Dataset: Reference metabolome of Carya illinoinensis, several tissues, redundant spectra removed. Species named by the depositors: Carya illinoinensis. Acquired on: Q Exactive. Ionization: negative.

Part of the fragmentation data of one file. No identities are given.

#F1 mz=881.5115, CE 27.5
(209.118 100.0)
(201.112 75.5)
(255.233 73.8)
(397.135 66.2)
(89.023 26.0)
(71.012 24.8)
(101.023 19.5)
(293.212 18.9)
(61.987 15.4)
(379.125 14.4)

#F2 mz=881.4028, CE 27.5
(849.375 100.0)
(197.118 78.9)
(209.118 77.6)
(881.402 47.4)
(71.013 24.1)
(850.378 21.7)
(89.023 15.6)
(101.023 15.4)
(61.987 8.3)
(125.024 8.0)

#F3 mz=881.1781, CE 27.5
(300.027 100.0)
(447.093 79.8)
(301.035 78.9)
(433.080 74.7)
(271.025 60.0)
(255.030 29.5)
(151.003 18.3)
(243.029 11.5)
(299.991 11.0)
(178.998 10.2)

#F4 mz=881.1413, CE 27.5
(447.056 100.0)
(315.014 77.7)
(299.991 56.5)
(314.007 13.7)
(298.984 12.7)
(448.060 10.1)
(270.989 7.8)
(316.018 6.0)
(300.995 3.8)

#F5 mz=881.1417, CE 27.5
(447.056 100.0)
(299.991 66.9)
(315.014 63.7)
(298.983 15.8)
(314.007 10.9)
(448.060 9.9)
(270.988 9.6)
(300.996 5.8)
(316.018 5.0)

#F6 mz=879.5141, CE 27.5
(879.513 100.0)
(80.964 49.9)
(225.007 22.2)
(94.980 12.5)
(164.985 12.5)
(79.956 9.5)
(152.985 5.3)
(148.991 4.8)
(71.012 4.4)
(134.975 4.4)

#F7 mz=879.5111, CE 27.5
(293.212 100.0)
(307.191 39.2)
(71.013 19.6)
(209.118 15.8)
(253.092 13.5)
(289.181 12.1)
(543.278 10.3)
(263.201 10.0)
(195.138 9.3)
(294.215 9.3)

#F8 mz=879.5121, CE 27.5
(293.212 100.0)
(289.181 70.7)
(307.191 63.9)
(253.093 24.4)
(209.117 12.9)
(245.191 12.5)
(71.013 11.1)
(255.232 10.3)
(171.102 7.9)
(294.215 7.6)

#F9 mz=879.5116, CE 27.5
(293.212 100.0)
(289.181 45.3)
(255.233 37.9)
(307.191 36.8)
(225.113 28.2)
(253.093 22.0)
(861.484 21.3)
(171.102 20.5)
(397.134 20.3)
(71.012 20.0)

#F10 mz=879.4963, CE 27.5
(71.013 100.0)
(255.233 29.1)
(397.135 16.6)
(171.102 14.3)
(225.113 14.0)
(89.023 10.5)
(201.113 10.2)
(207.102 8.8)
(101.023 7.6)
(61.987 6.9)

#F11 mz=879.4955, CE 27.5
(879.496 100.0)
(255.233 60.8)
(225.113 36.9)
(207.102 27.0)
(71.013 21.0)
(861.483 13.5)
(89.023 13.4)
(101.023 13.4)
(397.135 12.5)
(171.102 12.4)

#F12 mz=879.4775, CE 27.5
(80.964 100.0)
(709.383 53.9)
(79.956 48.0)
(225.007 31.1)
(879.479 27.4)
(94.980 23.4)
(164.985 17.0)
(71.013 9.5)
(148.990 9.2)
(134.975 9.1)

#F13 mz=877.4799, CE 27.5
(877.480 100.0)
(197.118 54.1)
(255.233 31.9)
(71.013 17.1)
(89.023 13.8)
(101.023 12.5)
(397.136 5.7)
(241.108 5.6)
(113.023 5.5)
(179.107 5.0)

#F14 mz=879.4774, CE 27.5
(80.964 100.0)
(709.384 64.7)
(879.485 53.9)
(79.956 46.1)
(225.007 25.6)
(94.980 21.1)
(164.985 13.5)
(710.386 11.0)
(71.013 9.6)
(78.985 8.8)

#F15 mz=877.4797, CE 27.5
(877.479 100.0)
(255.233 49.3)
(197.118 37.9)
(71.012 16.0)
(101.023 11.0)
(89.023 10.8)
(179.107 5.9)
(69.033 5.5)
(113.023 4.4)
(161.096 4.2)

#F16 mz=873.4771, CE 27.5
(293.212 100.0)
(291.197 93.8)
(61.987 78.4)
(309.207 54.7)
(197.117 51.7)
(307.191 47.7)
(289.180 38.1)
(253.092 36.0)
(873.481 21.9)
(277.217 18.2)

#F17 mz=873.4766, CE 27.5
(116.927 100.0)
(309.207 71.5)
(873.479 40.0)
(197.117 25.9)
(61.987 24.1)
(253.093 20.8)
(291.196 18.8)
(545.297 14.0)
(171.102 12.3)
(71.012 11.3)

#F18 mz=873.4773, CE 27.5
(61.987 100.0)
(309.207 99.1)
(116.927 49.0)
(873.480 46.9)
(88.987 46.0)
(293.211 35.1)
(739.424 31.9)
(197.118 27.2)
(227.129 26.7)
(300.999 22.5)

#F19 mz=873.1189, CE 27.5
(315.051 100.0)
(165.018 33.8)
(395.008 26.8)
(121.028 12.8)
(300.027 7.9)
(316.054 7.9)
(193.014 5.1)
(271.025 5.0)
(65.002 3.3)

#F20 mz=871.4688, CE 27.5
(871.468 100.0)
(169.123 40.4)
(277.217 32.9)
(71.012 20.4)
(89.023 11.8)
(101.023 11.4)
(293.212 10.2)
(151.112 9.2)
(85.028 7.9)
(341.234 7.7)

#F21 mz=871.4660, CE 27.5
(871.469 100.0)
(169.122 63.3)
(293.212 39.8)
(305.176 21.7)
(341.233 19.6)
(71.013 18.5)
(277.217 15.6)
(61.987 15.5)
(101.023 13.2)
(89.023 13.1)

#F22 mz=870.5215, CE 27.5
(61.987 100.0)

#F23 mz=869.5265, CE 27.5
(341.233 100.0)
(309.207 57.9)
(253.093 30.9)
(197.118 27.1)
(116.927 19.3)
(225.149 16.7)
(291.197 15.1)
(193.123 11.2)
(171.102 11.0)
(211.133 8.5)

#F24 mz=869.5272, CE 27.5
(341.233 100.0)
(309.207 68.7)
(197.118 32.0)
(253.092 30.6)
(291.197 24.0)
(171.102 16.8)
(225.149 15.3)
(193.123 10.5)
(211.133 9.2)
(97.065 8.4)

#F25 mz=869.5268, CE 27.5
(291.197 100.0)
(341.233 68.6)
(241.144 45.5)
(293.212 37.2)
(253.093 22.0)
(209.118 17.7)
(171.102 13.4)
(225.149 11.1)
(71.013 10.4)
(101.023 9.8)

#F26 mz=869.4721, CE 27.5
(869.472 100.0)
(80.964 85.3)
(61.987 60.2)
(79.956 50.3)
(225.007 25.2)
(94.980 19.8)
(164.985 12.8)
(71.013 9.1)
(78.985 8.6)
(152.985 7.5)

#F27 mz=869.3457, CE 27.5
(837.319 100.0)
(805.294 61.9)
(134.060 27.2)
(838.321 26.5)
(869.347 24.0)
(71.012 21.5)
(666.230 19.6)
(89.023 13.1)
(806.293 12.2)
(101.023 11.9)

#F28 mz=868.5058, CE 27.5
(61.987 100.0)

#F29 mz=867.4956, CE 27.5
(171.102 100.0)
(255.233 71.6)
(397.135 43.4)
(295.228 23.2)
(379.124 18.8)
(293.212 17.1)
(71.013 16.4)
(89.023 15.6)
(101.023 14.9)
(113.023 7.7)

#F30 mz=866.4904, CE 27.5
(61.987 100.0)

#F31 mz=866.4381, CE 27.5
(61.987 100.0)

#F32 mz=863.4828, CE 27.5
(80.964 100.0)
(79.956 93.2)
(863.483 66.2)
(225.007 35.5)
(94.980 22.6)
(777.410 17.5)
(164.985 16.3)
(255.233 10.2)
(71.013 9.8)
(78.958 8.5)

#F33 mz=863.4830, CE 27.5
(79.956 100.0)
(80.964 98.1)
(863.484 64.7)
(225.007 40.7)
(777.410 24.7)
(164.986 19.8)
(94.980 18.6)
(71.012 11.2)
(845.470 9.6)
(78.958 8.9)

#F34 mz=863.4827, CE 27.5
(79.956 100.0)
(80.964 92.9)
(863.484 61.6)
(225.007 30.5)
(777.409 29.7)
(94.980 19.1)
(164.985 14.5)
(71.012 8.6)
(537.275 8.3)
(845.472 8.3)

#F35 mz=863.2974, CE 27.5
(461.109 100.0)
(314.043 48.9)
(299.020 43.7)
(315.051 43.2)
(271.025 30.8)
(462.112 11.0)
(165.018 10.1)
(300.026 9.5)
(121.028 3.9)
(316.055 3.2)

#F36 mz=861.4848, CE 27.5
(209.118 100.0)
(253.217 60.4)
(397.135 40.8)
(71.013 18.4)
(89.023 15.4)
(227.128 13.1)
(101.023 11.8)
(415.146 9.3)
(379.124 8.1)
(113.023 7.0)

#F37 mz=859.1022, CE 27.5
(315.051 100.0)
(165.018 35.9)
(395.008 27.0)
(121.028 12.5)
(316.054 8.5)
(300.027 8.2)
(271.024 5.1)
(193.013 4.9)
(65.002 3.1)

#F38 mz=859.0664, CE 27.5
(301.035 100.0)
(151.003 35.5)
(380.992 31.3)
(178.998 14.8)
(107.013 9.8)
(121.028 8.7)
(302.039 6.3)
(65.002 4.3)
(83.013 3.5)

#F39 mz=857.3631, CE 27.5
(116.927 100.0)
(99.925 9.6)
(117.928 5.0)
(117.018 4.5)
(311.223 4.4)

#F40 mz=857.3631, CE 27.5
(116.927 100.0)
(99.925 9.6)
(117.928 5.0)
(117.018 4.5)
(311.223 4.4)

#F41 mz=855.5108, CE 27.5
(291.197 100.0)
(327.217 74.5)
(209.118 50.8)
(171.102 32.0)
(293.212 30.6)
(253.092 26.3)
(235.082 10.7)
(111.080 10.3)
(71.013 10.2)
(211.133 10.0)

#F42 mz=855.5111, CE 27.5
(327.218 100.0)
(309.207 94.7)
(197.118 41.0)
(253.093 38.6)
(171.102 30.8)
(291.197 28.2)
(211.133 20.0)
(96.959 12.6)
(235.082 12.0)
(229.144 10.1)

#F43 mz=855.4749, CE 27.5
(471.348 100.0)
(633.401 42.6)
(323.098 15.1)
(472.351 14.3)
(795.453 8.0)
(634.404 7.2)
(89.023 6.9)
(71.012 6.1)
(101.023 4.9)
(125.023 3.9)

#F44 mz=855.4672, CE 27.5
(293.212 100.0)
(61.987 85.1)
(96.959 73.5)
(71.051 70.3)
(855.457 53.0)
(116.927 48.5)
(289.181 47.0)
(253.092 44.6)
(277.217 39.9)
(309.207 36.1)

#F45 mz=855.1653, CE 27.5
(301.035 100.0)
(151.003 31.8)
(380.992 30.5)
(178.998 13.0)
(121.028 8.2)
(302.039 8.2)
(107.013 8.1)
(65.002 4.1)
(63.023 3.4)
(83.012 3.4)

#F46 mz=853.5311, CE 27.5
(293.212 100.0)
(341.233 69.0)
(253.093 28.9)
(171.102 10.9)
(225.149 9.5)
(195.138 8.8)
(294.215 8.1)
(193.123 7.1)
(342.236 6.5)
(617.443 6.2)

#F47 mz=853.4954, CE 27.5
(197.118 100.0)
(309.207 87.5)
(293.212 82.0)
(289.181 60.3)
(341.233 49.6)
(307.191 48.0)
(253.092 47.6)
(291.196 36.9)
(171.102 26.2)
(209.117 24.2)

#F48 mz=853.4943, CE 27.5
(293.212 100.0)
(341.233 72.2)
(253.092 33.8)
(197.118 27.1)
(309.207 23.2)
(289.181 21.6)
(171.102 16.9)
(291.196 16.7)
(307.191 16.2)
(195.138 9.8)

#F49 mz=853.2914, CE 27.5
(435.108 100.0)
(341.066 66.8)
(189.019 32.6)
(217.014 26.6)
(177.018 17.5)
(109.028 12.0)
(436.110 11.5)
(231.030 10.8)
(219.029 10.2)
(123.044 9.0)

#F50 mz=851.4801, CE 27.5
(309.207 100.0)
(291.197 91.1)
(323.187 39.9)
(293.212 36.7)
(253.092 35.8)
(305.176 32.2)
(213.112 31.0)
(71.013 25.7)
(155.107 23.5)
(59.013 21.5)

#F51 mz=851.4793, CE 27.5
(61.987 100.0)
(309.207 46.4)
(291.197 29.2)
(305.176 24.5)
(247.134 15.5)
(96.959 13.4)
(253.093 12.4)
(195.138 9.8)
(71.012 8.8)
(197.118 8.6)

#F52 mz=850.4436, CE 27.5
(61.987 100.0)

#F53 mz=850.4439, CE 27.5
(61.987 100.0)

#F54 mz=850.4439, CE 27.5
(61.987 100.0)

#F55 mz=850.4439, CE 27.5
(61.987 100.0)

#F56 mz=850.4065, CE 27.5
(61.987 100.0)

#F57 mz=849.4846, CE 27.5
(849.485 100.0)
(255.233 39.2)
(169.122 36.3)
(71.013 12.4)
(59.012 11.5)
(151.112 9.1)
(101.023 8.7)
(89.023 7.6)
(213.112 4.2)
(97.064 3.4)

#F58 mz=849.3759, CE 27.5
(849.376 100.0)
(197.118 50.5)
(209.118 49.3)
(59.013 17.3)
(71.012 15.1)
(89.023 9.4)
(101.023 8.8)
(179.107 5.6)
(83.049 4.6)
(113.023 4.5)

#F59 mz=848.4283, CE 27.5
(61.987 100.0)

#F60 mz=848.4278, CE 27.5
(61.987 100.0)

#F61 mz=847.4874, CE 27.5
(847.487 100.0)
(80.964 46.1)
(225.007 10.7)
(94.980 9.9)
(79.956 8.2)
(164.985 6.5)
(71.012 4.1)
(148.991 4.1)
(761.414 3.9)
(152.986 3.6)

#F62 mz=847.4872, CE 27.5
(80.964 100.0)
(847.487 74.5)
(94.980 22.7)
(225.007 20.7)
(79.956 20.2)
(164.985 12.9)
(71.013 10.9)
(78.985 8.8)
(148.990 8.2)
(134.975 6.5)

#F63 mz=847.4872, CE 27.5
(80.964 100.0)
(847.487 79.6)
(225.007 24.5)
(94.980 20.2)
(79.956 19.2)
(164.985 13.0)
(78.985 8.9)
(71.013 8.8)
(148.991 8.1)
(134.975 7.5)

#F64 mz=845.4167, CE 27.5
(88.987 100.0)
(60.992 17.9)
(89.023 8.4)

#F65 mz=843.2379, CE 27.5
(315.051 100.0)
(165.018 32.7)
(395.007 29.8)
(121.028 12.2)
(316.054 7.8)
(300.027 7.1)
(193.013 5.6)
(271.025 4.6)

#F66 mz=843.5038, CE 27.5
(355.155 100.0)
(487.341 80.7)
(209.118 68.6)
(340.131 43.1)
(293.212 39.7)
(356.158 35.5)
(88.987 30.6)
(486.329 19.8)
(341.135 13.8)
(357.162 11.9)

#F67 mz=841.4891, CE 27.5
(355.155 100.0)
(485.327 76.3)
(340.131 50.4)
(486.330 12.9)
(356.158 10.2)
(137.023 5.6)
(61.987 5.4)
(209.118 5.4)
(341.135 5.4)
(151.039 4.2)

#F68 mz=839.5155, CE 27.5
(293.212 100.0)
(295.228 68.2)
(291.196 31.7)
(309.207 31.5)
(253.093 27.6)
(197.117 25.9)
(209.118 21.1)
(311.223 15.9)
(289.181 14.8)
(195.138 13.2)

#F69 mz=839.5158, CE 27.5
(293.212 100.0)
(327.217 74.5)
(253.093 33.2)
(211.133 16.6)
(171.102 15.3)
(229.144 11.8)
(195.138 8.6)
(294.215 8.5)
(235.082 6.3)
(309.207 6.3)

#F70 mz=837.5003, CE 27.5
(291.197 100.0)
(293.213 13.1)
(111.080 12.1)
(253.093 9.6)
(71.013 8.2)
(292.199 8.0)
(195.139 7.8)
(101.023 5.1)
(59.012 4.7)
(307.191 4.6)

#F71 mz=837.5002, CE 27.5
(293.212 100.0)
(291.197 53.6)
(289.181 40.4)
(307.191 30.6)
(253.092 23.4)
(197.118 20.8)
(309.207 16.1)
(195.138 15.1)
(209.118 14.7)
(59.012 12.5)

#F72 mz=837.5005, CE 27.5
(201.113 100.0)
(291.197 92.7)
(293.212 75.6)
(309.207 46.3)
(289.181 43.1)
(307.191 34.0)
(197.118 32.8)
(253.092 29.8)
(397.135 26.8)
(255.233 26.4)

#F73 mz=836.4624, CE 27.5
(61.987 100.0)
(291.197 4.5)

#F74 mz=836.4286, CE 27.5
(61.987 100.0)
(209.118 4.1)

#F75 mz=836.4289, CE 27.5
(61.987 100.0)

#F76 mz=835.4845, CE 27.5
(293.212 100.0)
(61.987 25.9)
(305.176 20.8)
(323.186 19.8)
(213.113 18.3)
(253.092 17.4)
(155.107 14.1)
(291.196 14.0)
(71.013 10.7)
(294.216 10.7)

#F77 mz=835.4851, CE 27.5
(293.212 100.0)
(305.176 26.2)
(195.138 19.6)
(253.093 16.3)
(247.133 16.1)
(835.488 12.4)
(309.207 11.1)
(71.012 10.6)
(197.118 10.4)
(235.133 9.5)

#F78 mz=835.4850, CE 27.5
(289.181 100.0)
(309.207 49.1)
(197.118 31.0)
(61.987 28.1)
(253.092 17.4)
(291.197 12.2)
(109.065 7.1)
(290.185 7.0)
(111.080 6.6)
(307.191 6.2)

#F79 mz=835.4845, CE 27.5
(289.181 100.0)
(61.987 77.7)
(309.207 47.9)
(197.118 35.9)
(291.197 16.0)
(253.092 15.2)
(96.959 10.2)
(290.184 8.6)
(109.065 8.4)
(111.080 6.0)

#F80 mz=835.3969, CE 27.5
(209.118 100.0)
(397.135 20.1)
(227.128 16.0)
(59.013 8.6)
(71.013 7.7)
(210.121 6.7)
(89.023 6.4)
(415.146 5.8)
(101.023 5.6)
(83.049 5.2)

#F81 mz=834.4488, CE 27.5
(61.987 100.0)

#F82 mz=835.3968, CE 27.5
(209.118 100.0)
(397.135 18.0)
(227.128 14.1)
(59.012 8.7)
(71.013 7.8)
(89.023 6.8)
(210.121 6.4)
(101.023 5.8)
(83.049 5.2)
(415.145 5.1)

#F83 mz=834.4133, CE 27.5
(61.987 100.0)

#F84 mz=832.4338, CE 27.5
(61.987 100.0)

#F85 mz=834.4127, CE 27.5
(61.987 100.0)

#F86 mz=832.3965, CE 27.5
(61.987 100.0)

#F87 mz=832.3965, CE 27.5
(61.987 100.0)

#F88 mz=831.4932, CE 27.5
(831.493 100.0)
(80.964 85.2)
(79.956 37.4)
(225.007 23.0)
(94.980 18.7)
(164.985 12.7)
(71.013 8.4)
(148.990 7.8)
(78.985 7.1)
(152.986 7.1)

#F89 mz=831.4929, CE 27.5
(831.493 100.0)
(80.964 75.9)
(79.956 32.5)
(225.007 22.4)
(94.980 18.3)
(164.985 13.1)
(71.012 7.7)
(148.991 6.4)
(78.985 5.9)
(134.975 5.8)

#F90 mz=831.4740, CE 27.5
(61.987 100.0)
(209.118 49.3)
(75.007 41.1)
(293.212 29.4)
(253.093 7.1)
(227.128 7.0)
(78.958 5.2)
(291.198 4.5)
(211.133 3.9)
(195.139 3.7)

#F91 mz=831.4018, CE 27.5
(209.118 100.0)
(223.133 76.6)
(397.135 43.3)
(59.012 20.8)
(71.012 16.8)
(227.128 16.4)
(89.023 15.0)
(101.023 13.2)
(415.145 10.4)
(205.123 7.9)

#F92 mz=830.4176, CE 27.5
(61.987 100.0)

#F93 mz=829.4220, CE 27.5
(88.987 100.0)
(60.992 17.5)
(89.023 8.5)
(61.987 3.8)

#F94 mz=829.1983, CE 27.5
(449.103 100.0)
(173.045 14.0)
(450.106 13.6)
(433.071 12.3)
(93.033 11.2)
(667.145 9.5)
(431.092 9.3)
(611.156 9.1)
(493.094 8.4)
(434.078 7.5)

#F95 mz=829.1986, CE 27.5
(449.103 100.0)
(667.145 62.2)
(431.092 44.2)
(448.095 31.3)
(829.197 26.1)
(93.033 25.3)
(433.071 22.9)
(434.078 20.4)
(173.045 20.0)
(191.055 19.3)

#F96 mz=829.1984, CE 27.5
(449.103 100.0)
(431.092 19.4)
(667.145 16.6)
(450.106 14.7)
(191.055 14.6)
(433.071 14.1)
(434.077 8.8)
(649.135 8.8)
(829.198 7.0)
(448.094 6.1)

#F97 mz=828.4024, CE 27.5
(61.987 100.0)

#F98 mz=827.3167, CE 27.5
(96.959 100.0)
(439.106 86.5)
(79.956 28.3)
(440.110 10.9)
(125.023 3.9)
(141.957 3.6)

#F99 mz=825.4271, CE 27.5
(88.987 100.0)
(60.992 17.5)
(89.023 10.0)

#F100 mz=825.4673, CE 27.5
(80.964 100.0)
(825.467 94.2)
(225.007 28.2)
(94.980 21.8)
(164.985 18.1)
(79.956 17.1)
(152.985 10.7)
(148.991 9.5)
(78.985 9.3)
(71.013 9.1)

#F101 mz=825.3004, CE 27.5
(96.959 100.0)
(439.106 99.5)
(79.956 27.9)
(440.110 10.5)
(141.957 3.3)

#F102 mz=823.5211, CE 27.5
(295.228 100.0)
(309.207 43.9)
(277.217 41.6)
(253.092 36.0)
(327.217 34.0)
(197.117 30.2)
(195.138 15.4)
(293.212 14.5)
(291.196 13.8)
(211.133 12.3)

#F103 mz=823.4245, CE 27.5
(61.987 100.0)
(823.414 78.0)
(80.964 67.0)
(209.118 35.0)
(225.007 19.8)
(309.208 17.4)
(94.980 14.3)
(71.013 13.5)
(79.956 13.4)
(78.958 12.7)

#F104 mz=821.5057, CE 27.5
(293.212 100.0)
(211.133 62.2)
(291.196 41.7)
(253.093 20.3)
(61.987 9.6)
(294.215 9.4)
(195.138 8.7)
(275.201 6.9)
(223.133 5.9)
(171.102 4.3)

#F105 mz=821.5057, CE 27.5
(293.212 100.0)
(291.197 94.8)
(253.093 19.8)
(195.138 15.8)
(111.080 9.1)
(275.202 8.7)
(294.215 8.7)
(292.200 8.3)
(59.012 7.8)
(223.134 7.8)

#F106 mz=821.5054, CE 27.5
(293.212 100.0)
(309.207 60.2)
(197.118 43.0)
(253.093 30.0)
(291.197 14.2)
(294.215 10.4)
(111.080 9.1)
(195.138 8.5)
(211.134 7.2)
(59.012 6.4)

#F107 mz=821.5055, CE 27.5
(293.212 100.0)
(309.207 46.4)
(197.118 42.6)
(253.093 27.4)
(291.197 13.3)
(195.138 9.2)
(294.215 9.0)
(111.080 8.5)
(211.133 6.8)
(59.012 6.3)

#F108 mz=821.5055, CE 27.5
(293.212 100.0)
(309.207 59.9)
(253.092 27.4)
(291.197 18.5)
(197.117 17.5)
(195.138 10.1)
(294.215 9.7)
(223.133 6.6)
(59.012 6.0)
(275.202 5.9)

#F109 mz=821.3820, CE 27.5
(821.381 100.0)
(169.122 62.7)
(209.118 48.8)
(59.013 18.8)
(71.012 15.9)
(89.023 11.8)
(151.112 11.6)
(61.987 11.2)
(213.112 11.1)
(101.023 10.6)

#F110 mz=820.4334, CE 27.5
(61.987 100.0)

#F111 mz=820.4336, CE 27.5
(61.987 100.0)

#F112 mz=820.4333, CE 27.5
(61.987 100.0)

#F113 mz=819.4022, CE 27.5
(209.118 100.0)
(211.133 91.2)
(397.135 37.2)
(59.012 18.5)
(71.013 17.6)
(227.128 14.8)
(101.023 12.8)
(89.023 12.7)
(415.146 10.6)
(113.023 7.4)

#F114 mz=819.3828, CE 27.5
(819.384 100.0)
(80.964 88.4)
(61.987 63.1)
(225.007 27.6)
(94.980 20.3)
(164.985 17.0)
(79.956 16.9)
(71.012 12.8)
(209.118 10.2)
(148.991 8.1)

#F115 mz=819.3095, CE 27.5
(819.311 100.0)
(787.283 95.7)
(134.060 40.7)
(788.283 25.6)
(801.298 24.7)
(59.013 22.3)
(71.013 21.5)
(125.023 16.3)
(432.157 12.1)
(137.023 11.2)

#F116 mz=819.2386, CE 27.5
(315.051 100.0)
(165.018 35.7)
(395.007 24.0)
(121.028 12.2)
(300.027 8.3)
(316.054 6.8)
(193.014 5.8)
(271.025 5.4)
(65.002 3.3)

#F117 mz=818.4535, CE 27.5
(61.987 100.0)

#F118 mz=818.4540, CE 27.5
(61.987 100.0)
(293.212 4.4)
